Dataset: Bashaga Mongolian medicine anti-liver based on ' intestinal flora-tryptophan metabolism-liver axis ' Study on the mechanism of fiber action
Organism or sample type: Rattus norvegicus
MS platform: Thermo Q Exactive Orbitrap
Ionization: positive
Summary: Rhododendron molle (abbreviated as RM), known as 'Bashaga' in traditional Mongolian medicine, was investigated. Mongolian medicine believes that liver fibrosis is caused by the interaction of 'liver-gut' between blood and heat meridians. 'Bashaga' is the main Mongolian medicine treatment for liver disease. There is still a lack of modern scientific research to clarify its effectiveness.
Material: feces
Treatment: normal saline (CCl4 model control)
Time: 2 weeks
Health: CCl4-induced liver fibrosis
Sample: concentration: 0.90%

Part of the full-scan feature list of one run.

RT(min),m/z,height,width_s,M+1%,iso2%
2.83,150.055,7.2e5,6,-,-
2.83,199.976,6.9e5,26,-,-
2.83,287.160,4.7e5,34,-,-
2.83,328.187,3.8e5,32,-,-
2.83,344.182,3.2e5,30,-,-
2.83,285.181,2.7e5,9,-,-
2.83,338.208,2.6e5,11,-,-
2.83,367.151,2.5e5,13,-,-
2.83,306.145,2.1e5,17,-,-
2.83,252.160,1.9e5,9,-,-
2.83,289.176,1.8e5,13,-,-
2.87,248.150,1.5e6,9,-,-
2.87,385.176,1.0e6,9,-,-
2.87,249.160,6.6e5,13,-,-
2.87,335.161,6.2e5,15,-,-
2.87,249.124,6.0e5,15,-,-
2.87,297.181,5.7e5,11,-,-
2.87,328.224,5.6e5,13,-,-
2.87,285.109,4.7e5,13,-,-
2.87,227.176,3.9e5,9,-,-
2.87,337.140,3.2e5,13,-,-
2.87,197.092,3.0e5,9,-,-
2.87,303.134,2.1e5,17,-,-
2.87,255.084,1.9e5,11,-,-
2.87,209.093,1.8e5,11,-,-
2.87,169.050,1.7e5,13,-,-
2.90,234.124,2.0e6,9,-,-
2.90,220.155,1.9e6,11,-,-
2.90,134.097,1.2e6,9,-,-
2.90,188.107,7.1e5,9,-,-
2.90,307.177,7.0e5,9,-,-
2.90,321.181,3.2e5,15,-,-
2.94,393.152,1.9e6,9,-,-
2.94,273.181,4.4e5,15,-,-
2.97,161.108,1.5e6,9,-,-
2.97,377.146,1.1e6,8,-,-
2.97,285.124,9.7e5,13,-,-
2.97,247.108,9.5e5,9,-,-
2.97,346.177,6.4e5,6,-,-
2.97,326.171,6.2e5,9,-,-
2.97,266.175,6.1e5,9,-,-
2.97,277.119,5.2e5,19,-,-
2.97,321.145,4.8e5,19,-,-
2.97,305.150,4.6e5,28,-,-
2.97,333.182,3.7e5,13,-,-
2.97,342.239,3.2e5,9,-,-
2.97,138.480,2.3e5,32,-,-
2.97,351.156,1.9e5,17,-,-
3.01,307.986,2.0e6,8,-,-
3.01,239.139,9.1e5,11,-,-
3.01,240.123,9.1e5,11,-,-
3.01,315.167,8.6e5,6,-,-
3.01,349.012,7.5e5,8,-,-
3.01,330.239,7.5e5,6,-,-
3.01,349.176,7.0e5,13,-,-
3.01,217.097,7.0e5,8,-,-
3.01,107.074,6.3e5,8,-,-
3.01,498.281,5.5e5,13,-,-
3.01,286.176,5.3e5,8,-,-
3.01,427.281,4.4e5,19,-,-
3.01,247.145,4.3e5,13,-,-
3.01,293.150,3.5e5,11,-,-
3.01,433.328,3.5e5,27,-,-
3.01,321.017,3.4e5,6,-,-
3.01,333.145,3.3e5,11,-,-
3.01,261.124,3.3e5,15,-,-
3.01,105.070,3.0e5,25,-,-
3.01,307.166,2.8e5,19,-,-
3.01,334.176,2.4e5,19,-,-
3.01,320.161,1.8e5,26,-,-
3.04,211.144,1.3e6,11,-,-
3.04,344.033,1.2e6,8,-,-
3.04,438.239,1.2e6,8,-,-
3.04,148.040,1.1e6,8,-,-
3.04,158.097,1.1e6,13,-,-
3.04,577.234,1.0e6,8,-,-
3.04,161.047,9.8e5,8,-,-
3.04,173.540,9.1e5,8,-,-
3.04,429.296,8.8e5,19,23,-
3.04,214.087,8.4e5,8,-,-
3.04,308.132,7.9e5,8,-,-
3.04,343.025,7.9e5,8,-,-
3.04,335.172,7.3e5,8,-,-
3.04,251.176,7.0e5,11,-,-
3.04,136.040,6.2e5,6,-,-
3.04,355.223,5.8e5,11,-,-
3.04,332.218,5.6e5,15,-,-
3.04,313.162,5.4e5,13,-,-
3.04,302.208,5.3e5,26,-,-
3.04,281.100,4.8e5,8,-,-
3.04,342.203,4.6e5,15,-,-
3.04,241.107,4.2e5,34,-,-
3.04,301.085,3.5e5,15,-,-
3.04,234.134,3.5e5,13,-,-
3.04,291.134,3.0e5,8,-,-
3.04,277.155,2.3e5,19,-,-
3.08,225.149,1.1e6,13,-,-
3.08,207.138,1.0e6,15,-,-
3.08,263.103,7.1e5,11,-,-
3.08,459.213,6.6e5,11,-,-
3.08,301.213,6.4e5,8,-,-
3.08,161.133,5.3e5,13,-,-
3.08,202.087,4.7e5,11,-,-
3.08,268.166,4.3e5,15,-,-
3.08,243.159,4.2e5,15,-,-
3.08,189.128,3.7e5,17,-,-
3.11,382.132,1.5e6,6,-,-
3.11,309.181,1.0e6,10,-,-
3.11,324.090,8.3e5,17,-,-
3.11,175.112,7.2e5,19,-,-
3.11,363.217,6.2e5,25,-,-
3.11,518.892,6.0e5,8,-,-
3.11,172.170,5.3e5,8,-,-
3.11,381.191,5.2e5,10,-,-
3.11,155.991,4.9e5,70,-,-
3.11,457.197,4.3e5,19,-,-
3.11,289.155,3.9e5,17,-,-
3.11,167.999,3.8e5,42,-,-
3.11,366.203,3.7e5,17,-,-
3.11,322.202,3.6e5,10,-,-
3.11,336.192,3.4e5,17,-,-
3.11,393.213,3.1e5,8,-,-
3.11,201.112,2.9e5,17,-,-
3.15,243.123,1.4e6,8,-,-
3.15,392.218,1.1e6,8,-,-
3.15,283.116,1.0e6,8,-,-
3.15,222.076,8.9e5,10,-,-
3.15,274.108,6.9e5,8,-,-
3.15,269.137,6.8e5,13,-,-
3.15,344.255,6.8e5,8,-,-
3.15,195.994,4.8e5,60,-,-
3.15,337.176,4.2e5,15,-,-
3.15,178.050,3.9e5,23,-,-
3.15,271.154,3.7e5,23,-,-
3.15,176.071,3.5e5,15,-,-
3.15,147.081,3.5e5,49,-,-
3.15,112.967,3.4e5,74,-,-
3.15,234.149,3.3e5,12,-,-
3.15,477.272,2.8e5,8,-,-
3.15,125.060,2.6e5,34,-,-
3.18,152.995,2.0e6,60,-,-
3.18,133.101,1.9e6,19,-,-
3.18,165.983,1.7e6,64,-,-
3.18,177.128,1.7e6,10,-,-
3.18,110.522,1.5e6,47,-,-
3.18,282.134,1.5e6,8,-,-
3.18,181.123,1.4e6,10,-,-
3.18,411.286,1.4e6,23,23,-
3.18,145.101,1.1e6,21,-,-
3.18,109.023,9.9e5,57,-,-
3.18,131.086,9.4e5,25,-,-
3.18,197.081,7.7e5,10,-,-
3.18,637.288,7.6e5,6,-,-
3.18,245.139,6.4e5,8,-,-
3.18,119.086,5.8e5,32,-,-
3.18,173.133,5.3e5,10,-,-
3.18,166.991,5.0e5,62,-,-
3.18,268.155,4.3e5,10,-,-
3.18,409.270,4.2e5,17,-,-
3.18,107.086,4.1e5,15,-,-
3.18,455.351,3.4e5,17,-,-
3.18,123.044,3.4e5,45,-,-
3.18,318.182,3.2e5,8,-,-
3.18,117.070,3.0e5,36,-,-
3.18,322.074,2.8e5,8,-,-
3.18,181.978,2.4e5,17,-,-
3.18,129.070,2.2e5,8,-,-
3.18,173.096,2.0e5,10,-,-
3.22,144.175,1.4e6,8,-,-
3.22,413.302,1.1e6,10,25,-
3.22,149.096,7.9e5,25,-,-
3.22,226.017,6.7e5,8,-,-
3.22,283.202,5.3e5,17,-,-
3.22,482.287,4.2e5,19,-,-
3.22,353.207,4.1e5,15,-,-
3.22,405.225,3.5e5,13,-,-
3.22,255.211,3.3e5,17,-,-
3.22,520.448,3.0e5,17,-,-
3.22,167.982,2.3e5,49,-,-
3.22,351.192,1.8e5,8,-,-
3.25,484.302,2.0e6,12,24,-
3.25,462.289,1.6e6,8,-,-
3.25,717.468,1.5e6,6,-,-
3.25,577.335,1.1e6,8,-,-
3.25,466.292,9.2e5,15,-,-
3.25,147.117,8.6e5,19,-,-
3.25,150.059,7.7e5,8,-,-
3.25,359.233,7.4e5,13,-,-
3.25,667.298,6.8e5,10,-,-
3.25,155.071,6.6e5,15,-,-
3.25,385.221,5.8e5,10,-,-
3.25,167.107,5.2e5,36,-,-
3.25,221.081,4.7e5,17,-,-
3.25,250.180,4.2e5,8,-,-
3.25,191.143,3.7e5,42,-,-
3.25,181.050,3.1e5,19,-,-
3.25,153.091,3.1e5,45,-,-
3.25,312.181,2.7e5,17,-,-
3.25,283.154,2.5e5,15,-,-
3.29,287.012,1.5e6,8,-,-
